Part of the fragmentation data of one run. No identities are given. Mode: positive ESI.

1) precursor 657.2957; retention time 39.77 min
   Product m/z      abundance
-----------------------------
       196.849          0.092
       227.175          0.102
       274.089          0.705
       292.080          0.309
       454.061          0.242
       527.117          0.118
       571.543          0.176
       572.363          0.149
       611.585          0.117
       621.617          0.309
       622.395          0.271
       638.938          0.177
       640.182          1.000
       648.319          0.133

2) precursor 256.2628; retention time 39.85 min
   Product m/z      abundance
-----------------------------
       102.116          0.186
       138.084          0.105
       149.193          0.126
       154.106          0.127
       157.064          0.102
       171.192          0.124
       172.118          0.118
       184.208          0.131
       196.108          0.244
       197.115          0.113
       210.243          0.131
       213.946          0.179
       238.191          1.000
       239.124          0.560

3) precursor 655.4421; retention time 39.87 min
   Product m/z      abundance
-----------------------------
       157.110          0.166
       265.184          0.153
       341.394          0.269
       369.220          0.172
       434.104          0.158
       467.254          0.153
       510.534          0.269
       565.304          0.212
       569.824          0.259
       599.328          0.608
       610.458          0.287
       611.422          0.159
       637.564          0.724
       638.423          1.000

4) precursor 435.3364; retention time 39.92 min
   Product m/z      abundance
-----------------------------
       127.036          0.094
       128.148          0.065
       141.143          0.087
       142.148          0.080
       210.971          0.084
       275.230          0.066
       276.236          0.079
       277.146          0.105
       291.154          0.093
       320.918          0.247
       322.863          1.000
       324.943          0.300
       417.433          0.177
       418.368          0.072

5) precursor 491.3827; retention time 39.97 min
   Product m/z      abundance
-----------------------------
       309.157          0.034
       397.307          0.035
       403.062          0.042
       406.152          0.037
       406.948          0.033
       427.668          0.049
       433.004          0.049
       435.186          0.072
       445.403          0.087
       446.330          0.366
       448.186          0.046
       455.502          0.089
       473.379          1.000
       474.469          0.121

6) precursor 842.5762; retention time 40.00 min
   Product m/z      abundance
-----------------------------
       184.058          0.184
       498.469          0.132
       509.186          0.125
       586.340          0.095
       657.764          0.303
       662.415          0.258
       670.514          0.483
       702.628          0.294
       722.636          0.108
       755.335          0.158
       757.615          0.500
       782.448          0.152
       784.708          0.121
       824.667          1.000

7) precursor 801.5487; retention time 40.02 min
   Product m/z      abundance
-----------------------------
       357.318          0.227
       459.297          0.257
       463.550          0.138
       464.256          0.251
       501.451          0.191
       506.344          0.241
       547.318          0.241
       703.618          0.296
       716.226          0.279
       736.363          0.288
       741.571          0.256
       743.471          0.329
       783.528          1.000
       784.530          0.273

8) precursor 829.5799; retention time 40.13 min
   Product m/z      abundance
-----------------------------
       219.138          0.718
       636.202          0.212
       644.587          0.189
       688.562          0.390
       696.516          0.161
       731.599          0.266
       742.555          0.617
       744.370          0.270
       770.593          0.341
       771.723          0.211
       785.167          0.160
       801.667          0.367
       811.637          1.000
       812.418          0.220

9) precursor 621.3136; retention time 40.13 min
   Product m/z      abundance
-----------------------------
       215.143          0.136
       223.052          0.126
       225.067          0.569
       229.098          0.414
       239.082          0.501
       271.205          0.230
       279.114          0.199
       281.130          0.153
       335.177          0.117
       337.192          0.289
       415.179          1.000
       433.153          0.514
       453.122          0.140
       509.184          0.255

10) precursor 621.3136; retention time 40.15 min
   Product m/z      abundance
-----------------------------
       161.072          0.039
       215.056          0.050
       225.000          0.168
       229.066          0.095
       239.045          0.166
       271.150          0.068
       335.144          0.118
       337.133          0.140
       351.196          0.048
       415.192          1.000
       433.107          0.137
       453.197          0.041
       509.284          0.182
       565.233          0.714

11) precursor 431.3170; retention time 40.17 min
   Product m/z      abundance
-----------------------------
       170.053          0.029
       206.002          0.103
       208.882          0.083
       210.872          0.033
       292.257          0.041
       318.863          0.404
       320.877          0.888
       343.102          0.026
       348.262          0.191
       414.272          1.000

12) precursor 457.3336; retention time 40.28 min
   Product m/z      abundance
-----------------------------
       170.032          0.085
       174.142          0.064
       205.964          0.180
       252.256          0.028
       254.297          0.029
       318.329          0.032
       325.235          0.139
       374.234          0.469
       375.271          0.022
       440.255          1.000
       441.261          0.084

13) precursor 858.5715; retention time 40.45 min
   Product m/z      abundance
-----------------------------
        91.054          0.023
       109.101          0.021
       110.021          0.049
       120.966          0.182
       184.072          0.038
       207.997          1.000
       443.252          0.025
       651.532          0.158
       673.514          0.322
       771.492          0.037

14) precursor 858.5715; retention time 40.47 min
   Product m/z      abundance
-----------------------------
       207.912          0.081
       651.592          0.135
       673.502          1.000
       760.615          0.107
       771.490          0.438
       841.025          0.022

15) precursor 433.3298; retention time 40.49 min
   Product m/z      abundance
-----------------------------
        99.123          0.107
       127.075          0.541
       141.071          0.679
       148.964          0.085
       275.089          0.878
       288.343          0.072
       289.128          1.000
       293.176          0.242
       307.146          0.289
       318.978          0.024
       320.930          0.163
       322.875          0.149
       350.172          0.029
       416.322          0.124

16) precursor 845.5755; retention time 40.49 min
   Product m/z      abundance
-----------------------------
       110.847          0.059
       152.004          0.057
       163.111          0.064
       184.072          0.109
       200.027          0.051
       217.158          0.121
       219.174          1.000
       242.051          0.053
       260.164          0.096
       346.175          0.109
       468.557          0.057
       631.498          0.054
       735.407          0.051
       772.466          0.059

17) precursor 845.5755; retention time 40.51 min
   Product m/z      abundance
-----------------------------
       217.038          0.156
       219.179          0.209
       346.193          0.216
       483.379          0.068
       508.394          0.050
       564.375          1.000
       576.336          0.222
       627.646          0.100
       632.410          0.771
       688.429          0.278
       782.593          0.082
       786.474          0.052
       802.511          0.059
       827.717          0.102

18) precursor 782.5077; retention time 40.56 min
   Product m/z      abundance
-----------------------------
       184.073          0.136
       203.143          0.028
       219.174          1.000
       260.164          0.442
       303.169          0.175
       346.175          0.181

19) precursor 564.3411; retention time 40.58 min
   Product m/z      abundance
-----------------------------
       219.174          1.000
       260.164          0.321
       346.175          0.282

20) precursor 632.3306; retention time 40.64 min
   Product m/z      abundance
-----------------------------
       163.130          0.197
       441.511          0.297
       447.458          0.338
       484.298          0.258
       526.031          0.283
       541.107          0.237
       546.961          0.583
       547.592          0.222
       562.209          0.315
       568.518          0.252
       570.544          0.185
       573.289          0.246
       576.420          0.503
       614.508          1.000

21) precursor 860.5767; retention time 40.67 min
   Product m/z      abundance
-----------------------------
       120.966          0.170
       184.073          0.079
       207.998          1.000
       210.000          0.070
       324.950          0.082
       507.956          0.071
       510.214          0.071
       511.222          0.121
       552.289          0.069
       616.856          0.070
       653.546          0.099
       675.526          0.220
       773.501          0.098
       818.234          0.069

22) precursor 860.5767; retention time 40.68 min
   Product m/z      abundance
-----------------------------
       207.973          0.084
       572.828          0.057
       578.407          0.045
       653.691          0.143
       674.619          0.193
       675.575          1.000
       693.633          0.048
       762.633          0.177
       773.518          0.458
       798.505          0.043
       816.687          0.045
       825.555          0.042
       842.525          0.178
       843.922          0.058

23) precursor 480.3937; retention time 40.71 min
   Product m/z      abundance
-----------------------------
       417.331          0.022
       434.267          0.212
       435.294          1.000
       436.085          0.030
       462.358          0.066
       463.376          0.051
       471.875          0.022

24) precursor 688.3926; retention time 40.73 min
   Product m/z      abundance
-----------------------------
       264.262          0.427
       349.254          0.663
       376.313          0.408
       431.054          0.867
       595.099          0.466
       624.403          0.611
       628.541          1.000
       630.256          0.432
       632.519          0.511
       643.933          0.756
       645.793          0.543
       670.643          0.481
       671.665          0.490
       679.421          0.510

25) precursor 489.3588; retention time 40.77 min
   Product m/z      abundance
-----------------------------
       205.942          0.042
       207.991          0.064
       350.274          0.325
       351.218          0.036
       388.253          0.086
       406.263          0.231
       407.216          0.024
       471.334          0.652
       472.300          1.000
       473.299          0.175

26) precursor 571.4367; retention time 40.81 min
   Product m/z      abundance
-----------------------------
       205.976          0.023
       366.341          0.071
       432.428          0.081
       459.158          0.020
       488.413          0.288
       489.451          0.068
       508.493          0.032
       515.221          0.131
       553.440          0.049
       554.456          1.000
       555.426          0.320

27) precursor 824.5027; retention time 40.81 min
   Product m/z      abundance
-----------------------------
       164.006          0.072
       184.073          0.275
       219.174          0.112
       220.177          0.079
       368.157          0.132
       369.160          0.155
       370.162          0.069
       386.167          0.079
       387.170          0.096
       587.327          0.173
       588.330          0.214
       606.339          0.081
       768.448          0.059
       824.506          1.000

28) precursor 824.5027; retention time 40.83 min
   Product m/z      abundance
-----------------------------
       326.196          0.087
       368.124          0.223
       369.131          0.233
       370.081          0.130
       386.198          0.110
       387.216          0.129
       586.349          0.248
       587.343          0.653
       588.348          1.000
       605.353          0.376
       606.319          0.482
       767.447          0.146
       768.468          0.633
       806.533          0.257

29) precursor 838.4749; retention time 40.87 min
   Product m/z      abundance
-----------------------------
       398.163          0.103
       402.087          0.212
       602.354          0.861
       604.368          0.115
       620.300          0.521
       652.588          0.135
       653.517          1.000
       676.467          0.096
       697.609          0.327
       740.516          0.109
       751.226          0.170
       779.539          0.102
       782.444          0.263
       820.551          0.229

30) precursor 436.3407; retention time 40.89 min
   Product m/z      abundance
-----------------------------
        98.984          1.000
       128.953          0.121
       136.850          0.040
       149.023          0.162
       154.123          0.100
       155.896          0.044
       156.121          0.039
       171.149          0.070
       172.169          0.361
       210.948          0.141
       212.947          0.064
       251.046          0.079
       260.916          0.047
       404.360          0.042

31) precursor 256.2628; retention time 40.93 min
   Product m/z      abundance
-----------------------------
        83.112          0.125
       116.093          0.067
       137.030          0.055
       179.043          0.114
       183.053          0.047
       186.193          0.090
       196.122          0.162
       200.206          0.190
       209.154          0.053
       210.162          0.046
       214.132          0.058
       220.206          0.087
       238.070          1.000
       239.138          0.195

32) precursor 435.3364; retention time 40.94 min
   Product m/z      abundance
-----------------------------
        98.984          1.000
       123.117          0.022
       128.953          0.025
       149.023          0.027
       150.026          0.033
       154.122          0.101
       171.149          0.093
       208.953          0.047
       210.949          0.166
       212.947          0.065
       322.915          0.021

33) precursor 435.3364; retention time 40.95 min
   Product m/z      abundance
-----------------------------
       127.034          0.114
       128.024          0.149
       141.110          0.143
       142.002          0.141
       276.122          0.204
       277.105          0.266
       289.071          0.105
       290.159          0.212
       291.152          0.242
       320.839          0.247
       322.844          1.000
       324.849          0.329
       417.309          0.246
       418.351          0.120

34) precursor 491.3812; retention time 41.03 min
   Product m/z      abundance
-----------------------------
       181.059          0.131
       184.112          0.055
       193.059          0.051
       208.070          0.239
       210.085          0.155
       222.085          0.076
       350.341          0.533
       351.345          0.056
       352.348          0.052
       390.273          0.161
       407.289          0.080
       408.284          1.000
       473.347          0.628
       474.331          0.751

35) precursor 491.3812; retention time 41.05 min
   Product m/z      abundance
-----------------------------
       170.019          0.020
       207.999          0.044
       210.009          0.054
       294.315          0.022
       350.322          0.302
       351.289          0.072
       352.339          0.030
       390.262          0.088
       407.311          0.049
       408.255          0.268
       446.401          0.054
       472.382          0.181
       473.344          1.000
       474.302          0.970

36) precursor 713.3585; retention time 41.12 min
   Product m/z      abundance
-----------------------------
       362.193          0.092
       399.345          0.057
       444.381          0.056
       614.731          0.138
       615.507          0.093
       624.335          0.049
       628.073          0.188
       628.940          0.052
       650.259          1.000
       668.392          0.061
       678.325          0.070
       682.407          0.061
       695.440          0.293
       703.992          0.105

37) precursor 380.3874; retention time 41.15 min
   Product m/z      abundance
-----------------------------
       116.151          1.000
       167.079          0.133
       170.164          0.247
       171.072          0.233
       184.170          0.133
       185.195          0.223
       198.252          0.207
       223.244          0.167
       230.212          0.175
       275.132          0.220
       294.913          0.638
       302.979          0.299
       362.219          0.690
       363.400          0.267

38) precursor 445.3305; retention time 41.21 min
   Product m/z      abundance
-----------------------------
       139.094          0.068
       141.118          0.051
       170.109          0.075
       206.058          0.236
       220.101          0.039
       240.296          0.072
       289.083          0.060
       305.105          0.027
       307.157          0.077
       362.261          0.377
       363.271          0.025
       427.456          0.041
       428.287          1.000
       429.208          0.177

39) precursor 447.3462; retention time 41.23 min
   Product m/z      abundance
-----------------------------
       141.159          0.174
       148.956          0.027
       208.016          0.137
       289.100          0.157
       307.260          0.130
       309.221          0.027
       342.356          0.026
       364.302          0.306
       365.279          0.071
       402.019          0.026
       411.315          0.024
       429.388          0.214
       430.285          1.000
       431.321          0.148

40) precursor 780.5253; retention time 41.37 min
   Product m/z      abundance
-----------------------------
       184.116          0.367
       282.346          0.181
       364.227          0.176
       479.536          0.214
       523.354          0.214
       597.415          0.210
       639.638          0.717
       680.520          0.241
       682.688          0.586
       719.425          0.372
       720.601          0.405
       721.612          0.723
       737.689          0.699
       762.595          1.000

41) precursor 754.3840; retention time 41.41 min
   Product m/z      abundance
-----------------------------
       612.487          0.241
       613.785          0.168
       634.453          0.178
       655.593          1.000
       656.589          0.374
       669.168          0.215
       675.112          0.219
       694.494          0.384
       695.513          0.461
       711.299          0.207
       718.025          0.177
       735.465          0.330
       736.569          0.414
       745.634          0.165

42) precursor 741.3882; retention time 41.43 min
   Product m/z      abundance
-----------------------------
       437.098          0.110
       503.232          0.092
       599.426          0.054
       600.516          0.149
       635.083          0.051
       643.652          0.100
       659.303          0.076
       677.586          0.094
       678.273          1.000
       681.455          0.305
       683.250          0.056
       696.407          0.135
       722.566          0.144
       723.406          0.232

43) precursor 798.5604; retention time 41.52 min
   Product m/z      abundance
-----------------------------
       184.054          0.193
       184.948          0.040
       496.294          0.033
       617.003          0.024
       657.692          0.024
       658.679          0.026
       675.705          0.036
       737.529          0.029
       739.487          0.111
       742.386          0.041
       755.555          0.085
       780.692          1.000
       781.470          0.064
       798.558          0.159

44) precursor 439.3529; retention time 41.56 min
   Product m/z      abundance
-----------------------------
       137.176          0.096
       157.098          0.068
       233.118          0.086
       267.076          0.071
       270.113          0.093
       324.934          0.296
       326.836          0.280
       357.126          0.179
       379.185          0.233
       383.313          0.085
       394.406          0.247
       403.331          0.083
       421.323          1.000
       422.390          0.450

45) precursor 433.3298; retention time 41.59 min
   Product m/z      abundance
-----------------------------
        85.070          0.179
        99.104          0.125
       127.006          0.507
       141.012          0.551
       148.915          0.119
       275.031          1.000
       287.699          0.033
       289.092          0.862
       293.082          0.169
       307.144          0.205
       318.842          0.042
       320.846          0.287
       322.831          0.254
       416.310          0.049

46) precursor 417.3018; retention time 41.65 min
   Product m/z      abundance
-----------------------------
       206.100          0.127
       220.033          1.000
       264.256          0.629
       277.309          0.127
       332.151          0.196
       333.103          0.083
       334.350          0.079
       371.341          0.118
       372.447          0.100
       375.057          0.098
       381.436          0.091
       386.319          0.289
       399.271          0.371
       400.253          0.276

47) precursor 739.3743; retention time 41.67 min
   Product m/z      abundance
-----------------------------
       337.267          0.125
       364.364          0.143
       539.287          0.126
       554.876          0.121
       589.509          0.134
       641.421          0.523
       664.326          0.161
       678.838          0.134
       680.788          0.157
       694.370          0.669
       696.550          0.172
       712.670          0.141
       721.251          1.000
       722.364          0.187

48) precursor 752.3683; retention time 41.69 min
   Product m/z      abundance
-----------------------------
       183.947          0.230
       392.259          0.218
       567.529          0.157
       571.637          0.191
       611.751          0.242
       632.459          0.140
       653.589          1.000
       654.694          0.480
       667.110          0.421
       689.535          0.153
       695.207          0.151
       733.560          0.246
       734.537          0.485
       735.435          0.399

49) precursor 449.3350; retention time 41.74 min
   Product m/z      abundance
-----------------------------
       109.091          0.081
       123.091          0.096
       128.877          0.062
       307.344          0.131
       309.241          0.074
       364.012          0.084
       365.162          0.102
       389.307          0.320
       391.316          0.095
       406.115          0.112
       413.372          0.090
       419.459          0.060
       431.418          1.000
       432.430          0.265

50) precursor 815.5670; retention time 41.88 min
   Product m/z      abundance
-----------------------------
       184.074          0.526
       261.073          0.160
       263.987          0.168
       301.739          0.178
       368.918          0.158
       465.234          1.000
       509.203          0.633
       525.548          0.154
       531.181          0.261
       531.749          0.175
       545.230          0.209
       563.242          0.214
       674.522          0.348
       717.488          0.242

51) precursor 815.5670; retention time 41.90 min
   Product m/z      abundance
-----------------------------
       465.291          1.000
       506.368          0.129
       531.214          0.151
       597.451          0.131
       643.748          0.183
       674.518          0.480
       717.646          0.252
       728.455          0.269
       755.505          0.149
       772.392          0.205
       781.349          0.136
       796.973          0.213
       797.738          0.379
       798.534          0.145

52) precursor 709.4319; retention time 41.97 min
   Product m/z      abundance
-----------------------------
       391.368          0.271
       503.272          0.432
       528.501          0.575
       529.629          0.258
       546.647          0.231
       589.792          0.542
       611.567          0.266
       623.968          0.307
       645.649          0.363
       664.621          0.572
       665.445          0.450
       673.429          0.292
       690.629          0.456
       691.462          1.000

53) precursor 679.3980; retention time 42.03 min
   Product m/z      abundance
-----------------------------
       339.938          0.053
       364.336          0.060
       524.516          0.066
       538.914          0.053
       581.274          0.066
       594.045          0.129
       615.621          0.069
       619.525          0.038
       621.373          1.000
       631.248          0.057
       633.761          0.039
       661.569          0.146
       662.557          0.303
       670.056          0.056

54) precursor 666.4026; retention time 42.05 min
   Product m/z      abundance
-----------------------------
       215.142          0.038
       223.052          0.032
       227.200          0.142
       228.202          0.021
       271.205          0.079
       279.114          0.104
       281.284          0.045
       335.176          0.084
       433.153          0.055
       453.121          0.083
       509.185          0.388
       565.244          0.118
       621.309          1.000

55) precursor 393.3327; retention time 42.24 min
   Product m/z      abundance
-----------------------------
       155.087          0.078
       175.010          0.070
       221.182          0.213
       239.261          0.064
       305.346          0.053
       307.868          0.113
       310.283          0.059
       317.355          0.152
       321.385          0.100
       331.252          0.055
       339.238          0.152
       351.275          0.059
       375.267          1.000
       376.372          0.114

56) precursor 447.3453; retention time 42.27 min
   Product m/z      abundance
-----------------------------
        85.089          0.128
        99.106          0.102
       141.021          0.575
       148.974          0.072
       167.098          0.031
       289.092          0.506
       307.082          1.000
       364.274          0.022
       429.365          0.030
       430.307          0.070

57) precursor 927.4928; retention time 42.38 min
   Product m/z      abundance
-----------------------------
       286.934          1.000
       599.380          0.022
       663.507          0.142
       671.320          0.046
       839.340          0.034
       840.510          0.035
       909.522          0.032

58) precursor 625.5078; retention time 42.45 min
   Product m/z      abundance
-----------------------------
       169.088          0.184
       183.112          0.196
       202.100          0.220
       239.291          0.247
       241.270          0.182
       267.248          0.289
       313.202          0.687
       314.317          1.000
       315.325          0.688
       341.385          0.477
       368.265          0.448
       369.359          0.258
       607.281          0.264
       608.206          0.202

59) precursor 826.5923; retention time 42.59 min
   Product m/z      abundance
-----------------------------
       227.203          0.047
       319.337          0.032
       572.435          0.026
       641.619          0.121
       667.561          0.035
       685.547          0.025
       703.523          0.023
       728.510          0.061
       739.476          0.035
       741.377          0.030
       742.348          0.026
       767.699          0.060
       808.620          1.000
       809.487          0.027

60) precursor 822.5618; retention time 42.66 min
   Product m/z      abundance
-----------------------------
       184.063          0.060
       341.387          0.039
       386.308          0.029
       496.287          0.114
       586.400          0.022
       604.436          0.116
       681.645          0.043
       766.480          0.032
       804.573          1.000
       805.522          0.027

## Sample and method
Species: Mus musculus
Instrument: LTQ Orbitrap Velos
Method: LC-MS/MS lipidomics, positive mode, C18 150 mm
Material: brain cortex
Extract: MPLEx chloroform/methanol, lipid phase
Strain: C57BL/6J
Treatment: wild-type West Nile virus
Time: 4 days
Study: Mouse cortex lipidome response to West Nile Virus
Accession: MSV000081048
